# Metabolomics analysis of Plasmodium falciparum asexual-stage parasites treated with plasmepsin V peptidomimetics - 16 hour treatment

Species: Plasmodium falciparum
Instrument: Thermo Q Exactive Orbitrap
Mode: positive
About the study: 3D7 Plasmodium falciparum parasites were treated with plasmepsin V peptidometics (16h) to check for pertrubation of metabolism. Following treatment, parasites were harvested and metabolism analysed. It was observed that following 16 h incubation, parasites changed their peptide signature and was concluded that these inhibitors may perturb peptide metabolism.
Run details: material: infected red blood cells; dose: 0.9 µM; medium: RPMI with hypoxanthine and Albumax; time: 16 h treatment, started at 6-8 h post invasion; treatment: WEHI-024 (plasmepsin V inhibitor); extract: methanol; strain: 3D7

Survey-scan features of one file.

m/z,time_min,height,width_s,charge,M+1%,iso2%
442.900,11.35,6.1e4,29,-,-,-
1030.774,11.35,5.7e4,13,-,-,-
1136.740,11.35,3.2e4,8,-,-,-
251.069,11.37,7.7e4,16,-,-,-
88.075,11.37,6.3e4,33,-,-,-
1010.763,11.37,5.6e4,19,-,-,-
124.087,11.37,3.2e4,9,-,-,-
299.712,11.37,3.0e4,16,-,-,-
738.810,11.38,7.0e4,38,-,-,-
508.846,11.38,6.5e4,23,-,-,-
592.800,11.38,6.2e4,14,-,-,-
727.819,11.38,5.2e4,12,-,-,-
393.311,11.38,4.6e4,5,-,-,-
207.124,11.38,3.3e4,15,-,-,-
1052.756,11.40,7.7e4,19,-,-,-
685.828,11.40,5.5e4,23,-,-,-
614.808,11.40,3.3e4,13,-,-,-
252.928,11.42,1.2e5,88,-,-,-
393.864,11.42,6.2e4,10,-,-,-
326.280,11.43,4.6e4,13,-,-,-
506.873,11.45,7.7e4,9,-,-,-
218.121,11.45,5.2e4,18,-,-,-
327.007,11.45,4.9e4,6,-,-,-
915.792,11.45,4.7e4,11,-,-,-
612.835,11.45,4.2e4,11,-,-,-
317.172,11.45,4.0e4,12,-,-,-
619.184,11.45,3.3e4,17,-,-,-
387.248,11.45,3.1e4,15,-,-,-
380.900,11.46,1.9e5,80,-,-,-
957.782,11.46,4.9e4,9,-,-,-
127.050,11.46,4.9e4,14,-,-,-
937.775,11.46,4.8e4,7,-,-,-
475.873,11.46,4.4e4,9,-,-,-
831.809,11.48,6.1e4,14,-,-,-
486.836,11.50,6.7e4,57,-,-,-
528.855,11.50,4.8e4,6,-,-,-
435.854,11.50,4.4e4,17,-,-,-
249.205,11.50,4.2e4,22,-,-,-
268.072,11.51,5.0e4,14,-,-,-
342.264,11.51,4.8e4,11,-,-,-
